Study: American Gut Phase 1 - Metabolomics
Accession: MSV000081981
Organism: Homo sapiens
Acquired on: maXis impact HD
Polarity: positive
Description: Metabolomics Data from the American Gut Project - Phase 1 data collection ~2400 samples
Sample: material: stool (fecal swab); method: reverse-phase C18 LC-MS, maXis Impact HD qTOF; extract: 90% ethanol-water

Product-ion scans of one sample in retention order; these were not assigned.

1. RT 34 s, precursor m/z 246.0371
DOMINANT (over 50%): [246.0405]
MINOR (5 to 20%): [84.0802 / 224.0641 / 203.0452 / 128.0713 / 171.0597 / 199.9933 / 118.0851 / 133.0633 / 182.0371 / 162.9898 / 121.1023 / 86.0972 / 227.1449 / 229.8547 / 174.0574 / 186.1170 / 146.1296]
TRACE (up to 5%): [128.0343 / 185.1106 / 146.0583 / 228.1039 / 84.0444]

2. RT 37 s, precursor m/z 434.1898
DOMINANT (over 50%): [434.1874]
MAJOR (20 to 50%): [201.0677]
MINOR (5 to 20%): [323.1505 / 127.0881 / 392.1765 / 257.2000 / 281.1531 / 308.1179 / 405.0339 / 115.0898 / 155.1159 / 159.0581 / 256.0327 / 395.0686 / 193.0480 / 232.1124 / 350.1776 / 375.8994 / 231.1424 / 336.9487 / 145.0451 / 304.1093 / 339.1964 / 345.8702]
TRACE (up to 5%): [143.0320 / 230.1290 / 267.1262 / 326.2110]

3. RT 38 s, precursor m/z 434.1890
DOMINANT (over 50%): [434.1884]
MAJOR (20 to 50%): [169.0980]
MINOR (5 to 20%): [323.1590 / 112.0532 / 201.0718 / 232.1074 / 268.1111 / 416.1848 / 123.0853 / 374.1709 / 350.7949]
TRACE (up to 5%): [418.1872 / 127.0873 / 381.8348 / 211.0611 / 275.1208 / 215.0820 / 301.1687 / 416.2240 / 159.0588 / 341.1600 / 170.1349 / 351.2087 / 299.1390 / 395.3485 / 218.0918 / 296.1403 / 142.1039]

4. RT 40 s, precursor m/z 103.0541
DOMINANT (over 50%): [103.0539]
MINOR (5 to 20%): [77.0403]

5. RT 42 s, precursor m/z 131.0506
DOMINANT (over 50%): [103.0548]
MAJOR (20 to 50%): [131.0497]
MINOR (5 to 20%): [86.0957 / 84.9556]

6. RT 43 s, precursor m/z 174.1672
DOMINANT (over 50%): [86.0981 / 156.1430]
MAJOR (20 to 50%): [157.1448 / 132.1009 / 150.0163 / 125.9643 / 132.0025 / 103.1247 / 114.0912 / 157.0840 / 113.0613]
MINOR (5 to 20%): [155.0944]

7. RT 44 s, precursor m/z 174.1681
DOMINANT (over 50%): [156.1346 / 86.0986]
MAJOR (20 to 50%): [131.9291 / 155.1234 / 113.9428 / 174.1662 / 150.0124 / 157.1487 / 153.9606]

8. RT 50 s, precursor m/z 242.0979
DOMINANT (over 50%): [242.0958]
MINOR (5 to 20%): [116.0695 / 145.1354 / 226.0352 / 178.0771 / 195.1226 / 219.1082 / 139.0580 / 175.1497 / 153.0543 / 132.1005 / 103.0317 / 210.9915 / 110.0690]

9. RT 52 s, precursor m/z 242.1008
DOMINANT (over 50%): [242.0971]
MINOR (5 to 20%): [159.1453 / 201.1911 / 218.0180 / 205.0762 / 232.0613 / 106.0856 / 198.1295 / 120.0789 / 186.0753 / 98.0789 / 110.0686 / 125.0713 / 165.9938 / 183.1734 / 197.1276 / 196.0237 / 108.0470 / 128.0304 / 208.9545 / 224.0905 / 132.0983 / 142.0518]

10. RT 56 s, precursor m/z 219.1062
DOMINANT (over 50%): [217.1044]
MAJOR (20 to 50%): [219.1092]
MINOR (5 to 20%): [202.1040 / 154.0899 / 126.0427 / 142.0874 / 191.0605 / 214.9469 / 129.9660 / 113.0609 / 144.0688 / 214.9293 / 144.0466]
TRACE (up to 5%): [85.0645 / 167.0300 / 132.1033 / 153.0149 / 184.0862 / 156.0975]

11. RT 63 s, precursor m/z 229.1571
DOMINANT (over 50%): [229.1539]
MINOR (5 to 20%): [129.1002 / 149.0591 / 214.0518 / 219.0200 / 162.0713 / 197.0014 / 84.0824 / 108.0417 / 129.0703 / 197.1617 / 186.9559]
TRACE (up to 5%): [204.9645 / 184.0086 / 179.0587 / 191.0242]

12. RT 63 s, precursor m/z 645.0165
DOMINANT (over 50%): [645.0128]
MAJOR (20 to 50%): [380.9213 / 431.9929 / 562.3810 / 277.0671 / 362.2963 / 522.6303]
MINOR (5 to 20%): [239.0759 / 464.0860 / 330.0553 / 394.7870 / 522.7355 / 602.0216 / 181.9557 / 476.8389 / 259.0201 / 537.9948 / 531.2367 / 581.7753 / 584.8275 / 470.5060 / 471.0158 / 594.2833]

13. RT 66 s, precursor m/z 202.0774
DOMINANT (over 50%): [191.0913 / 182.9087 / 130.0846 / 158.0853 / 184.0629 / 84.0801 / 178.9862]
MAJOR (20 to 50%): [161.0091 / 182.9731 / 179.0173]

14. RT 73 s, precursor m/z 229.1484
DOMINANT (over 50%): [210.1225 / 128.0495 / 117.0995 / 192.9515 / 86.0934 / 169.0872 / 101.0180 / 192.9116]

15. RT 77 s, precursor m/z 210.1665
DOMINANT (over 50%): [154.1229]
MAJOR (20 to 50%): [166.1248]
MINOR (5 to 20%): [155.1237 / 195.1241 / 192.1449 / 132.1065 / 113.0971 / 86.0975 / 95.0758 / 193.1207 / 210.1689]

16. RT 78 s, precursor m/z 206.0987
DOMINANT (over 50%): [188.0704 / 146.0596]
MINOR (5 to 20%): [189.0749 / 118.0655 / 144.0798 / 143.0732 / 170.0592 / 132.0838]
TRACE (up to 5%): [142.0658]

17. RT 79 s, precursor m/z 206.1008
DOMINANT (over 50%): [188.0691]
MAJOR (20 to 50%): [146.0591]
MINOR (5 to 20%): [144.0799 / 118.0669 / 189.0723 / 159.0924 / 170.0610]
TRACE (up to 5%): [115.0565]

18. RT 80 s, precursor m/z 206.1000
DOMINANT (over 50%): [188.0702]
MAJOR (20 to 50%): [146.0595]
MINOR (5 to 20%): [118.0669 / 144.0793 / 189.0727 / 159.0907 / 170.0613]

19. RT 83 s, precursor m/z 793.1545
DOMINANT (over 50%): [172.1322]
MINOR (5 to 20%): [154.1239 / 173.1359]

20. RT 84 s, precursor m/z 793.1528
DOMINANT (over 50%): [172.1329]
MINOR (5 to 20%): [173.1369 / 154.1231]

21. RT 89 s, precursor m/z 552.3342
DOMINANT (over 50%): [399.2127 / 381.2068]
MAJOR (20 to 50%): [246.0995 / 552.3283 / 228.0930 / 382.2090]
MINOR (5 to 20%): [210.0805 / 400.2166 / 192.0673 / 363.1871 / 229.1524 / 184.0998]
TRACE (up to 5%): [229.0917 / 172.1396 / 381.1188 / 499.5119 / 212.0673 / 381.0850 / 200.0927]

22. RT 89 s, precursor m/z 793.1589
DOMINANT (over 50%): [172.1328]
MINOR (5 to 20%): [154.1229 / 173.1366]

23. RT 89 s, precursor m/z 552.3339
DOMINANT (over 50%): [399.2177]
MAJOR (20 to 50%): [381.2044 / 552.3273 / 246.1015]
MINOR (5 to 20%): [400.2136 / 210.0851 / 228.0925 / 382.2043 / 363.1888 / 364.1748 / 401.2293 / 403.1875]
TRACE (up to 5%): [229.0868 / 202.1135]

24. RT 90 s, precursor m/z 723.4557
DOMINANT (over 50%): [399.2160 / 381.2063 / 552.3342]
MINOR (5 to 20%): [246.1018 / 553.3344 / 210.0770 / 400.2142 / 363.1975 / 382.2122 / 228.0930 / 172.1376 / 466.7738 / 590.2812 / 467.2787 / 345.2018]
TRACE (up to 5%): [383.1878 / 194.1119 / 638.2552 / 591.4816]

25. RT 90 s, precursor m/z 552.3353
DOMINANT (over 50%): [399.2167 / 381.2089]
MAJOR (20 to 50%): [246.1002 / 552.3334 / 400.2190]
MINOR (5 to 20%): [401.2227 / 172.1332 / 228.0896 / 363.2058 / 400.1769 / 364.1891 / 383.2050 / 382.2057 / 247.1026 / 265.1164 / 216.0886 / 264.1148 / 403.2009]
TRACE (up to 5%): [360.6716 / 166.0963 / 210.0781]

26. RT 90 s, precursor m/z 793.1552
DOMINANT (over 50%): [172.1330]
MINOR (5 to 20%): [154.1231 / 173.1367]
TRACE (up to 5%): [137.0959]

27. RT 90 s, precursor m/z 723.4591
DOMINANT (over 50%): [399.2166 / 381.2045 / 552.3267]
MAJOR (20 to 50%): [553.3325 / 400.2194 / 246.0999]
MINOR (5 to 20%): [590.2791 / 172.1347 / 228.0917 / 363.1951 / 382.2080 / 194.1139 / 591.2831 / 554.3364 / 383.2057 / 247.1064 / 467.2788]
TRACE (up to 5%): [401.2101]

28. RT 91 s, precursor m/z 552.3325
DOMINANT (over 50%): [399.2156]
MAJOR (20 to 50%): [381.2058 / 400.2220 / 552.3284 / 228.0914 / 246.0994]
MINOR (5 to 20%): [172.1349 / 382.2082 / 210.0814 / 383.2049]
TRACE (up to 5%): [247.1013 / 364.1965]

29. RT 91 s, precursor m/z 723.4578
DOMINANT (over 50%): [399.2146 / 552.3319 / 381.2056]
MAJOR (20 to 50%): [246.1022 / 400.2151 / 553.3314 / 228.0929 / 172.1333]
MINOR (5 to 20%): [590.2802 / 382.2107 / 210.0781 / 363.1948 / 194.1143 / 383.2007 / 554.3425 / 216.0967 / 365.2437 / 401.2249 / 596.2988]
TRACE (up to 5%): [552.2037 / 552.2739 / 403.2164 / 552.7156 / 228.0665 / 247.1010]

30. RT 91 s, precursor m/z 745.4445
DOMINANT (over 50%): [403.1880 / 194.1153]
MAJOR (20 to 50%): [574.3086 / 404.1893 / 421.2007 / 575.3213]
MINOR (5 to 20%): [365.2379 / 216.0994 / 590.2807 / 172.1335 / 399.6605 / 317.0616 / 418.1919 / 640.7672 / 408.1768 / 194.0253 / 573.2828 / 576.3280]
TRACE (up to 5%): [176.8066 / 137.0947 / 449.1587 / 614.2607 / 80.9488 / 402.2072 / 154.1234 / 422.1880 / 465.1031 / 182.0114]

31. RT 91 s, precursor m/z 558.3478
DOMINANT (over 50%): [216.0970]
MINOR (5 to 20%): [387.2202 / 217.0986 / 172.1346]
TRACE (up to 5%): [403.2023]

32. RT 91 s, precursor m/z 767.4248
DOMINANT (over 50%): [596.3019]
MAJOR (20 to 50%): [194.1138 / 597.3035 / 403.1878]
MINOR (5 to 20%): [365.2390 / 421.1981 / 216.0995 / 172.1311 / 596.7922 / 176.1036 / 401.1447 / 346.1350 / 419.9818 / 596.1729 / 409.2133 / 598.2939 / 365.1868 / 598.7800 / 529.7327 / 590.2839 / 597.0760 / 618.2748 / 722.9728 / 425.2735 / 511.2128 / 594.2840 / 653.1646 / 670.2021]

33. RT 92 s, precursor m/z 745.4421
DOMINANT (over 50%): [403.1870 / 574.3113]
MAJOR (20 to 50%): [194.1158 / 421.1970]
MINOR (5 to 20%): [575.3163 / 590.2867 / 172.1322 / 365.2365 / 404.1920 / 422.1982 / 216.0984 / 412.6950 / 154.0501 / 493.7277 / 589.2169 / 403.1058 / 592.2857]
TRACE (up to 5%): [622.0650 / 485.7461 / 701.2256 / 712.6928 / 405.1850 / 517.0320]

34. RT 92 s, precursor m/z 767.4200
DOMINANT (over 50%): [596.2975]
MAJOR (20 to 50%): [216.1009 / 403.1898 / 365.2344 / 194.1143]
MINOR (5 to 20%): [172.1285 / 409.2025 / 599.3118 / 597.2965 / 593.3060 / 366.2372 / 482.0766 / 562.2899 / 653.1012 / 659.2239 / 573.6937 / 599.2839 / 654.2531 / 283.0881 / 292.0665 / 404.1489 / 585.8003 / 294.0399 / 325.0371 / 359.0705 / 451.1967 / 325.1722 / 389.1364]

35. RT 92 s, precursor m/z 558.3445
DOMINANT (over 50%): [216.0980]
MAJOR (20 to 50%): [387.2209]
MINOR (5 to 20%): [217.0988 / 172.1352]
TRACE (up to 5%): [388.2339]

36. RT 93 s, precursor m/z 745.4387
DOMINANT (over 50%): [403.1882 / 574.3124]
MAJOR (20 to 50%): [194.1144 / 404.1880 / 172.1322 / 421.1969 / 575.3112]
MINOR (5 to 20%): [405.1941 / 365.2445 / 700.6693 / 216.0975 / 590.2821 / 195.1155 / 591.2780 / 425.1906 / 174.1328 / 400.0524 / 407.1316 / 422.2029 / 154.1197 / 534.9843 / 399.2252 / 717.9126 / 343.0419 / 137.0916 / 205.1284 / 265.0540 / 297.1163]

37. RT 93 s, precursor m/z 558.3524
DOMINANT (over 50%): [216.0970]
MAJOR (20 to 50%): [387.2212]
MINOR (5 to 20%): [217.0970 / 172.1308 / 387.1870 / 173.1317 / 388.2000]
TRACE (up to 5%): [212.1353 / 218.1090]

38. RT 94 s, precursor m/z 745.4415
DOMINANT (over 50%): [403.1881 / 421.1963]
MAJOR (20 to 50%): [194.1141 / 404.1876 / 574.3177]
MINOR (5 to 20%): [172.1329 / 575.3154 / 216.0972 / 365.2388 / 596.2908 / 483.1299 / 175.0365 / 366.2477 / 443.1301 / 576.2954 / 592.3052 / 294.0624 / 330.0641 / 155.1209 / 214.0516 / 537.1364]
TRACE (up to 5%): [252.0495 / 650.5183 / 176.0633 / 403.1411 / 509.9915 / 590.2876 / 705.9620]

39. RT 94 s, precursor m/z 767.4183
DOMINANT (over 50%): [596.2942]
MAJOR (20 to 50%): [597.3015]
MINOR (5 to 20%): [194.1158 / 216.0929 / 365.2378 / 421.1993 / 590.2798 / 172.1415 / 386.3794 / 366.2529 / 648.2178 / 430.1877 / 585.2770 / 652.0361 / 403.1760 / 616.2812 / 450.0651 / 596.7963 / 535.2121 / 593.2786 / 387.2234 / 597.0665 / 702.3098 / 326.0624 / 597.2043 / 600.2816 / 353.9758 / 389.1288]

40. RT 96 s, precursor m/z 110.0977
DOMINANT (over 50%): [110.0982]
MAJOR (20 to 50%): [81.0695]
MINOR (5 to 20%): [105.0464 / 82.0750 / 87.0276 / 93.0680]

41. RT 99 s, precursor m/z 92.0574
DOMINANT (over 50%): [92.0586]
MAJOR (20 to 50%): [77.0398]

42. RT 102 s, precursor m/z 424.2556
DOMINANT (over 50%): [172.1326]
MINOR (5 to 20%): [154.1236 / 173.1373 / 399.2151 / 137.0970]

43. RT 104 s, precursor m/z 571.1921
DOMINANT (over 50%): [297.0918]
MAJOR (20 to 50%): [571.1938]
MINOR (5 to 20%): [298.0946]
TRACE (up to 5%): [403.1897]

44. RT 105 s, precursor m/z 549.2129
DOMINANT (over 50%): [297.0919]
MAJOR (20 to 50%): [399.2193]
MINOR (5 to 20%): [246.0983 / 298.0934 / 381.2044 / 172.1331 / 193.0453 / 253.1072]
TRACE (up to 5%): [275.1112 / 229.1023 / 210.0827]

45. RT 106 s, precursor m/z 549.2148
DOMINANT (over 50%): [297.0941]
MINOR (5 to 20%): [275.1107 / 298.0964 / 399.2113 / 172.1354 / 246.0977]
TRACE (up to 5%): [381.2057]

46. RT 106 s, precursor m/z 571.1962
DOMINANT (over 50%): [297.0913]
MAJOR (20 to 50%): [571.1923]
MINOR (5 to 20%): [298.0943]

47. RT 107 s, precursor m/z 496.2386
DOMINANT (over 50%): [496.2381 / 478.2272 / 316.1773]
MAJOR (20 to 50%): [262.1416 / 172.1312 / 479.2208]
MINOR (5 to 20%): [317.1760 / 298.1686 / 166.1210 / 196.1381 / 469.4260 / 145.0723 / 189.9836 / 360.1160 / 358.1902 / 456.8857 / 184.1400 / 244.8393 / 332.1375 / 460.2128 / 481.2285 / 482.4156 / 263.1490 / 404.1871 / 116.1488 / 280.1548 / 392.2191 / 281.1520]

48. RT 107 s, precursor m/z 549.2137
DOMINANT (over 50%): [297.0917]
MINOR (5 to 20%): [399.2225 / 298.0956 / 275.1107 / 172.1348 / 381.2094 / 246.0984]
TRACE (up to 5%): [101.0717]

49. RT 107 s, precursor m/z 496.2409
DOMINANT (over 50%): [496.2395]
MAJOR (20 to 50%): [478.2269 / 316.1733]
MINOR (5 to 20%): [166.1187 / 262.1451 / 280.1508 / 172.1329 / 317.1789 / 154.1208 / 479.2305 / 298.1693 / 334.1895]
TRACE (up to 5%): [250.1381 / 460.2304 / 196.1361 / 479.1924 / 173.1365 / 327.2000 / 480.2291 / 92.9982 / 167.1233 / 216.0835 / 392.1356 / 238.1414 / 164.1032 / 436.1041 / 486.7722 / 493.0899]

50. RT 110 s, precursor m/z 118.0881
DOMINANT (over 50%): [118.0866]
MAJOR (20 to 50%): [91.0537]

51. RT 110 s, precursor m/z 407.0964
DOMINANT (over 50%): [172.1341]
MAJOR (20 to 50%): [407.1014]
MINOR (5 to 20%): [154.1206 / 155.1069 / 390.1909 / 380.9470 / 113.9244 / 193.0636 / 196.0378 / 137.0932 / 173.1392 / 215.0667 / 301.1034 / 323.2321 / 251.1252 / 291.0685 / 169.1324 / 321.0135 / 213.1335 / 359.2445 / 259.1463 / 304.0831]
TRACE (up to 5%): [274.8669 / 192.8967]
